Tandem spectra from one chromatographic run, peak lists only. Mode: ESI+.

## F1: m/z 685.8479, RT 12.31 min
(668.3696,100.0);(669.2943,33.3)

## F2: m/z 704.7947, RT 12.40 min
(232.1152,11.0);(350.1828,24.5);(364.1765,89.6);(365.1940,21.9);(378.1715,5.4);(382.2346,5.7);(477.2747,28.6);(478.2644,7.5);(577.2997,16.7);(591.2896,100.0);(592.2731,29.9);(593.2732,5.2)

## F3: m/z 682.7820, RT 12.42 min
(196.1594,4.5);(200.1596,7.8);(210.1141,100.0);(211.1400,13.2);(224.1320,8.5);(228.1287,70.8);(229.1419,4.9);(455.2704,20.7);(456.2603,6.8);(473.0829,4.1);(569.2919,31.5);(570.3251,14.7);(654.3948,16.8);(655.4381,4.7)

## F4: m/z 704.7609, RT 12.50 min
(232.1212,11.3);(364.1746,100.0);(365.1665,17.6);(382.2220,7.5);(477.2337,25.6);(478.2789,4.5);(591.3033,77.8);(592.2927,24.3)

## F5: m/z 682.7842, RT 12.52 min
(199.9758,4.2);(210.1366,100.0);(211.1504,14.7);(228.1198,39.5);(342.2521,7.7);(455.2617,21.5);(473.1647,4.9);(569.3237,33.1);(570.3296,12.2);(654.2711,7.0);(655.3541,4.7)

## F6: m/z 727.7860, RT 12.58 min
(210.1544,13.2);(228.1477,9.6);(455.2649,5.0);(682.3665,100.0);(683.3356,36.0)

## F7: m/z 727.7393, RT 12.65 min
(210.1545,13.5);(228.0551,5.8);(455.2624,4.5);(682.3756,100.0);(683.3653,34.0)

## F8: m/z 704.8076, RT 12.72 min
(232.1261,12.2);(364.1784,100.0);(365.1700,17.6);(382.1839,8.9);(477.2321,28.2);(478.2455,5.0);(591.2761,89.2);(592.2903,26.0)

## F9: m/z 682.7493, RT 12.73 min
(200.1046,9.8);(210.1353,100.0);(211.1032,10.8);(228.1052,66.6);(229.1277,5.3);(342.1997,7.4);(455.2608,29.1);(456.2637,5.3);(569.2914,36.8);(570.3394,10.2);(654.3971,19.2)

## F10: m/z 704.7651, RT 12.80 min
(232.1261,13.0);(364.1918,100.0);(365.1935,22.5);(382.2166,5.9);(477.2852,25.9);(478.2544,6.5);(591.2935,84.4);(592.2866,25.8)

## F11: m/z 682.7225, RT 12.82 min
(200.1037,7.4);(210.1457,100.0);(211.1294,12.3);(228.1133,51.3);(229.0990,7.7);(455.2541,18.1);(456.2662,4.5);(569.3663,30.3);(570.2780,8.3);(654.3960,15.8);(655.4777,4.1)

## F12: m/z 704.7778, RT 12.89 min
(232.1146,13.0);(250.1080,5.5);(350.1707,4.1);(364.2123,96.8);(365.2007,17.3);(382.2243,9.3);(477.2382,32.6);(478.2704,6.8);(591.2906,100.0);(592.2552,21.1);(593.2991,5.1)

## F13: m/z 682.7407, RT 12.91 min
(200.0888,8.1);(210.1362,100.0);(211.1259,9.8);(228.1256,66.4);(229.0958,7.0);(455.2504,22.3);(456.2680,6.6);(569.3137,46.2);(570.2659,12.3);(654.1454,5.3);(654.3776,8.7);(655.3430,8.7)

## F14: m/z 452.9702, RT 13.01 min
(172.1752,5.3);(295.1596,9.4);(309.1713,30.5);(310.3793,12.6);(311.2210,4.3);(312.3737,100.0);(325.0879,18.9);(411.2175,19.6);(413.1983,20.0);(431.5278,4.3);(432.7083,6.1);(433.3698,5.9);(434.1169,4.2)

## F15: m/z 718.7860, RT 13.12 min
(232.1178,11.7);(246.1637,5.4);(250.1350,4.1);(364.2021,100.0);(365.1863,20.0);(366.2117,4.1);(378.2492,51.3);(379.2064,11.3);(382.2260,7.2);(477.3007,14.1);(478.2646,5.6);(491.2782,33.6);(492.3091,9.4);(591.3235,63.8);(592.2873,14.0);(605.3197,91.8);(606.2955,25.4)

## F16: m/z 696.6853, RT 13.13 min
(200.1505,6.9);(210.1611,100.0);(211.1791,9.6);(214.1297,6.7);(224.1784,57.9);(225.1710,6.5);(228.1287,68.8);(229.1523,7.5);(242.1373,37.0);(243.1668,4.1);(342.2582,4.4);(356.2308,5.5);(455.2697,7.3);(469.3022,24.0);(473.2234,5.2);(583.3038,47.3);(584.3081,14.9);(668.4126,18.5);(669.4314,6.2);(690.3810,14.5);(691.3811,7.1)

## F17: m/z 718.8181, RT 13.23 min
(232.1091,13.1);(246.0640,5.3);(250.1592,5.0);(364.1964,85.6);(365.1944,16.6);(366.2002,6.3);(378.2105,50.6);(379.1898,13.4);(477.2674,21.7);(491.2384,28.3);(492.2823,4.2);(591.2919,41.7);(592.3374,10.4);(605.3075,100.0);(606.2985,23.7)

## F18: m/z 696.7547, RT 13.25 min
(200.0739,6.4);(210.1414,100.0);(211.1410,10.3);(224.1781,84.7);(225.1675,11.1);(228.1418,58.4);(229.1204,17.6);(242.1421,37.7);(342.2437,6.5);(356.1910,5.1);(456.2274,4.0);(469.2693,24.3);(470.2874,6.4);(472.8032,4.1);(569.2325,13.1);(570.2728,7.1);(583.2994,49.6);(584.3098,13.2);(668.4084,22.3);(669.3372,8.5)

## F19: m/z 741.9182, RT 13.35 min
(210.1317,7.8);(224.1521,11.7);(228.1315,6.2);(696.3961,100.0);(697.3459,36.5)

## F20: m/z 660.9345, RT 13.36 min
(218.0946,5.7);(301.0183,5.1);(336.1027,25.9);(380.3118,100.0);(381.2684,20.7);(549.2327,19.5);(643.2596,4.2)

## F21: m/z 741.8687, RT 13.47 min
(210.1525,8.1);(224.1357,10.4);(228.1199,7.0);(601.5122,20.5);(696.3896,100.0);(697.3557,25.5)

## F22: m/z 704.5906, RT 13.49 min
(232.1133,12.7);(250.1142,4.4);(364.1847,100.0);(365.1699,22.2);(382.1776,6.3);(477.2481,29.6);(478.2540,6.4);(591.3060,85.3);(592.3381,21.5);(593.2611,5.9);(669.4293,4.4)

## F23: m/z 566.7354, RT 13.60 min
(341.3190,62.8);(342.3123,16.5);(359.2653,5.6);(385.7637,6.6);(386.2657,4.4);(387.2213,100.0);(387.7266,25.7);(388.2085,28.5);(388.7361,12.0);(415.1894,4.4);(507.2378,5.8)

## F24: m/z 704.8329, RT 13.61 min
(232.0738,13.3);(250.0777,6.4);(364.1976,99.0);(365.1596,23.8);(477.2952,29.0);(591.3021,100.0);(592.2885,25.0)

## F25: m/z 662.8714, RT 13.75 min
(218.1021,8.3);(336.1613,62.1);(337.1400,12.1);(354.1494,4.6);(380.3106,100.0);(381.3205,27.9);(382.3271,6.3);(405.1221,4.2);(449.2365,21.5);(450.2482,5.7);(489.3979,6.3);(495.1762,4.8);(496.2627,5.0);(549.2319,58.3);(550.2629,11.5);(551.2671,18.7);(595.2904,8.2);(607.3165,9.8);(617.2794,7.8);(643.2969,4.7);(644.4672,4.9)

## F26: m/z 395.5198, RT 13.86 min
(199.1416,4.1);(215.1519,5.6);(237.2238,5.2);(241.1816,7.2);(251.1742,24.2);(252.1551,6.9);(253.1712,10.6);(265.1709,4.3);(269.2172,37.9);(270.2255,7.0);(271.1731,10.5);(283.2185,5.3);(293.1957,30.0);(294.1776,9.4);(297.2567,5.5);(307.2302,20.6);(308.1884,5.7);(311.2071,100.0);(312.1843,20.1);(325.2468,14.9);(335.2836,9.2);(337.2830,4.7);(377.3036,78.3);(378.2906,20.1)

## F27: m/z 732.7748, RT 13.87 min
(232.1150,4.9);(246.1302,9.4);(364.2047,52.4);(365.2073,9.3);(378.2072,100.0);(379.2278,22.3);(382.1523,4.1);(396.2418,8.5);(491.2995,28.9);(492.2791,7.6);(505.2899,16.3);(506.3311,5.5);(509.3271,4.2);(605.3229,92.8);(606.3054,25.1);(619.2992,49.2);(620.3043,16.8)

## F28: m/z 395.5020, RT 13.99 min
(185.1772,6.2);(199.1205,5.6);(225.1780,6.9);(241.1471,8.7);(251.1402,32.5);(252.1236,4.7);(253.1839,12.1);(265.2028,5.0);(267.1451,4.5);(269.1552,31.5);(270.1818,7.7);(271.1929,10.5);(279.1818,6.7);(283.1977,6.7);(293.2049,34.5);(294.1836,10.0);(297.1614,12.1);(307.2477,18.5);(308.2868,6.5);(311.2041,100.0);(312.2116,17.8);(325.2081,10.9);(335.2772,8.4);(337.2496,7.6);(375.2632,5.1);(376.3726,4.1);(377.2971,94.4);(378.2788,21.5)

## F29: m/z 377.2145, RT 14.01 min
(157.0283,41.3);(159.0831,64.8);(171.0787,77.9);(183.1758,21.8);(185.1083,21.7);(195.0841,22.4);(197.1292,24.4);(205.0730,18.3);(209.0895,15.6);(211.1226,19.7);(223.0883,21.3);(225.1320,13.1);(227.2054,13.1);(236.1928,25.2);(249.1433,50.7);(250.1163,12.9);(251.1648,100.0);(253.1438,51.3);(267.1699,12.4);(283.2101,16.3);(291.0932,16.8);(293.2093,98.5);(305.2094,34.0);(307.1909,29.2);(319.1532,14.4);(333.2260,18.2);(335.1838,15.3);(357.2284,29.2)

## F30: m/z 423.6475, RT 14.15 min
(199.0825,7.9);(253.1394,12.6);(269.2334,10.3);(295.2347,8.5);(297.1531,100.0);(298.1562,17.2);(309.2709,50.5);(310.2411,12.3);(311.2791,76.8);(312.2756,20.9);(325.2571,25.8);(335.2614,7.2);(341.1091,12.0);(377.3127,9.7);(377.9218,6.2);(381.3505,6.1);(382.1939,39.2);(383.1475,16.7);(400.1237,22.0);(400.9002,44.5);(401.3417,28.7);(401.8779,20.1);(402.2274,11.8);(402.7103,12.3);(403.1932,9.5);(403.9946,6.3);(405.3239,95.2);(406.3332,23.9)

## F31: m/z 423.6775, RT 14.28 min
(195.0083,28.2);(231.1852,17.6);(251.1550,19.7);(269.1189,22.6);(297.1935,55.6);(309.3394,14.4);(325.2111,20.3);(339.2929,22.8);(341.1219,22.7);(361.9857,18.0);(365.0953,17.7);(377.0216,13.6);(379.2053,16.7);(382.1864,100.0);(383.1199,24.2);(395.1957,24.9);(396.3195,19.6);(399.8297,31.5);(400.7689,29.9);(401.2168,81.5);(402.7720,17.7);(403.2892,13.9);(404.1378,13.3);(404.3564,15.9);(405.2473,58.7);(405.4539,26.2);(405.8155,17.2);(407.3435,36.6)

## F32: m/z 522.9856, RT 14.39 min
(270.3004,100.0);(271.1548,7.7);(271.3413,8.9);(296.2643,4.9);(299.2982,16.4);(300.3537,5.6);(477.2239,4.6)

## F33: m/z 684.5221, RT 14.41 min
(196.0458,7.9);(210.1084,23.3);(211.0831,6.0);(214.0165,7.6);(228.1493,7.1);(347.1523,5.4);(410.1370,100.0);(411.1176,20.6);(436.1913,15.7);(437.2539,5.3);(452.1960,4.5);(455.3010,5.4);(478.1090,6.2);(496.1107,7.1);(513.3573,5.1);(569.2831,4.8);(599.2842,13.9);(600.1754,5.3);(615.5027,8.0);(640.3012,44.9);(649.5582,4.6);(652.3228,16.0);(653.2952,6.0);(654.4188,6.6);(664.3914,7.9);(665.2883,14.7);(667.3597,5.3);(668.3059,25.7)

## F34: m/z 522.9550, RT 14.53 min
(199.0433,9.4);(255.0365,17.9);(270.2332,100.0);(271.2686,19.3);(283.0266,9.6);(294.1471,14.2);(296.2753,18.2);(297.1889,28.5);(298.3475,97.7);(299.3018,21.5);(309.3241,10.3);(311.1135,12.0);(364.9776,10.7);(385.2718,10.7);(407.2743,9.9);(411.3093,16.0);(417.2712,9.9);(420.2442,11.5);(440.3345,11.8);(463.3668,14.5);(465.3600,98.5);(473.1484,9.9);(477.1656,10.8);(499.2837,18.8);(503.2684,16.6);(503.4543,14.4);(505.3788,23.6);(506.3593,14.3)

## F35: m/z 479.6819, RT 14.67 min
(155.1777,7.4);(197.0445,100.0);(198.0537,14.5);(239.1051,21.8);(248.1157,12.1);(271.9604,7.5);(284.1335,11.0);(311.1196,15.2);(319.0843,7.2);(325.3965,11.4);(338.2368,7.1);(341.2056,7.3);(350.1348,8.6);(351.0850,7.0);(404.0843,7.1);(433.1963,18.0);(434.2143,13.0);(435.0477,8.1);(435.2879,8.6);(436.3778,14.9);(437.2718,10.9);(442.4592,10.8);(454.2408,8.0);(456.7414,9.0);(460.3535,20.3);(461.2591,17.3);(462.3035,10.8);(472.2105,10.3)

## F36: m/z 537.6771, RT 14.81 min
(197.0839,13.3);(213.0995,9.3);(255.0919,100.0);(256.1283,12.2);(491.3634,18.0);(492.2287,4.0)

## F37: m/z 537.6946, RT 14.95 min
(197.0772,14.9);(213.0825,5.9);(255.0991,100.0);(256.1453,14.1);(497.2190,21.2)

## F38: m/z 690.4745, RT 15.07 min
(232.1266,12.1);(350.1420,93.3);(351.0579,14.3);(364.1609,47.4);(365.1197,4.7);(368.1128,11.7);(463.2173,25.9);(464.2430,9.4);(477.2638,13.4);(531.4528,4.7);(563.3110,8.2);(577.2498,100.0);(578.2683,34.1);(579.2271,5.1);(645.3634,4.3);(688.3541,50.2)

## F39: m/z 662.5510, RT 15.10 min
(218.1179,11.5);(236.0463,4.9);(336.1180,94.5);(337.0902,18.8);(354.1842,8.4);(405.1862,6.7);(449.2550,29.3);(450.2380,7.3);(489.2875,12.7);(495.2361,9.4);(549.2699,100.0);(550.2731,30.8);(551.3141,18.1);(607.3011,7.4);(617.2398,4.5)

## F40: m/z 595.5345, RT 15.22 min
(255.1225,32.7);(271.1152,18.7);(313.1620,100.0);(314.1758,16.0);(577.2506,7.0);(578.1927,4.8)

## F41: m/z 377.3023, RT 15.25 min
(155.0393,11.1);(157.0789,11.8);(159.1008,12.7);(173.0357,7.4);(183.0860,12.6);(185.0725,7.2);(195.0512,6.9);(197.0829,13.8);(209.0902,11.0);(211.1281,17.6);(213.1128,6.0);(223.1907,12.0);(227.1487,6.6);(237.0379,7.6);(249.0824,26.2);(250.1196,12.0);(251.1170,100.0);(252.0836,16.0);(253.1532,25.4);(269.1902,9.0);(277.1576,14.4);(279.1152,8.6);(283.2903,16.9);(291.2038,6.3);(293.1471,79.0);(294.1503,16.4);(297.2691,14.4);(307.1969,15.6)

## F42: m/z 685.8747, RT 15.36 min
(195.9675,8.8);(196.1476,9.1);(214.9593,8.9);(235.1783,16.7);(265.9593,18.8);(405.0429,18.6);(429.0848,19.8);(473.1784,24.3);(479.1156,14.1);(511.2719,9.5);(512.2405,8.7);(515.3342,18.7);(596.4907,8.9);(599.2681,12.4);(613.4908,17.0);(615.6249,20.9);(629.1157,8.5);(630.3032,12.5);(640.3963,100.0);(641.1323,17.2);(643.4594,9.0);(654.3036,9.8);(661.0220,15.2);(667.3970,10.4);(668.3853,18.0);(669.0610,9.6);(669.3909,20.0);(683.2831,10.7)

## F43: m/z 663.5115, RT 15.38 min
(495.2773,26.5);(496.2184,14.1);(549.2798,6.9);(551.3171,87.0);(552.2779,29.2);(607.3243,100.0);(608.2954,26.2)

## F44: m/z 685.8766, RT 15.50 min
(196.0215,8.8);(210.1311,11.1);(314.2087,12.5);(410.9974,17.0);(427.2851,18.2);(428.9030,11.2);(430.0216,8.6);(449.2407,23.4);(474.1783,7.9);(561.3030,16.4);(575.2717,10.3);(597.2720,7.5);(599.2155,30.2);(599.3302,8.2);(619.1158,11.4);(625.4815,19.6);(637.7761,9.6);(640.2650,100.0);(641.2471,20.0);(644.9825,11.4);(662.2095,9.6);(663.5587,9.8);(668.2016,29.9);(668.4143,15.9);(669.0540,11.7);(669.3663,26.5);(676.7836,7.5);(683.4731,7.8)

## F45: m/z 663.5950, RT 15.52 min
(336.1367,16.4);(337.1426,4.5);(449.2193,17.0);(495.2852,26.2);(496.2709,24.8);(549.2726,29.7);(550.2390,7.4);(551.2792,75.0);(552.2728,33.9);(553.2256,5.0);(607.3203,100.0);(608.3004,27.7)

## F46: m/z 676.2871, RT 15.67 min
(218.0671,20.0);(336.1182,37.7);(337.0508,6.2);(337.2390,5.4);(339.1718,5.1);(350.1683,78.6);(351.1345,19.1);(352.1768,7.4);(354.0670,4.9);(368.2414,4.1);(449.2032,7.7);(463.2061,25.0);(464.2716,4.8);(521.3134,4.2);(549.2134,10.3);(563.2496,100.0);(564.2849,34.7);(565.1995,6.6);(586.2853,4.3);(613.2750,5.0);(629.3055,8.7);(631.2955,30.7);(632.3259,12.7);(641.1458,5.1);(657.2411,22.8);(658.3549,15.1);(659.2467,4.4)

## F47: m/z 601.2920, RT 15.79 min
(349.1814,57.0);(350.1886,9.5);(459.3552,8.4);(545.3900,5.1);(599.2314,100.0)

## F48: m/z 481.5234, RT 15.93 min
(325.1744,15.5);(326.2302,4.3);(355.1552,100.0);(356.1719,20.9)

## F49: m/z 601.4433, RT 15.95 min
(319.3043,6.4);(333.1468,4.0);(349.1982,100.0);(350.2013,9.3);(375.2239,5.6);(413.2028,4.4);(415.1518,6.1);(450.2620,4.3);(459.2450,11.5);(530.8035,4.3);(543.4922,5.9);(545.4224,12.0);(563.4766,4.5);(599.3604,64.5)

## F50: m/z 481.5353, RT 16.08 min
(177.1529,6.3);(201.0842,7.1);(209.1780,4.4);(239.1322,28.0);(251.1632,5.4);(265.1098,6.9);(280.1780,5.0);(283.1208,64.9);(307.0869,5.1);(325.1806,22.3);(350.1048,8.7);(355.1879,100.0);(356.1186,7.8);(356.3392,7.6);(361.1164,7.3);(382.3342,5.3);(390.3349,6.3);(397.1334,10.7);(407.0848,7.6);(419.2868,6.6);(434.7422,10.6);(435.2746,4.8);(453.2283,9.1);(462.1158,4.5);(462.5078,5.4);(464.9703,31.7);(465.2279,4.9);(476.9305,6.7)

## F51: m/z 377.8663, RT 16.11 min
(133.0471,27.5);(150.8752,22.5);(157.1903,70.7);(159.1610,49.8);(171.1461,36.5);(181.1467,17.6);(195.0864,20.1);(197.0882,20.3);(209.0781,26.1);(211.1205,25.7);(227.0488,26.3);(229.1961,21.6);(251.2235,47.9);(253.1333,100.0);(254.1260,22.8);(257.1173,17.9);(279.1633,23.5);(281.2383,27.3);(293.1295,80.7);(295.2150,39.3);(297.1506,49.9);(307.2379,34.3);(311.0704,36.9);(323.3986,41.7);(336.3179,30.4);(349.3201,32.4);(358.2010,21.7);(360.2312,25.6)

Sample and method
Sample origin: Fungi
Acquired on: amaZon X
Preparation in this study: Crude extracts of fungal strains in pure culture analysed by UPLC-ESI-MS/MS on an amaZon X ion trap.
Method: UPLC-ESI-MS/MS, amaZon X
Setting: root endosphere isolate
Material: crude extract of pure fungal culture
Title: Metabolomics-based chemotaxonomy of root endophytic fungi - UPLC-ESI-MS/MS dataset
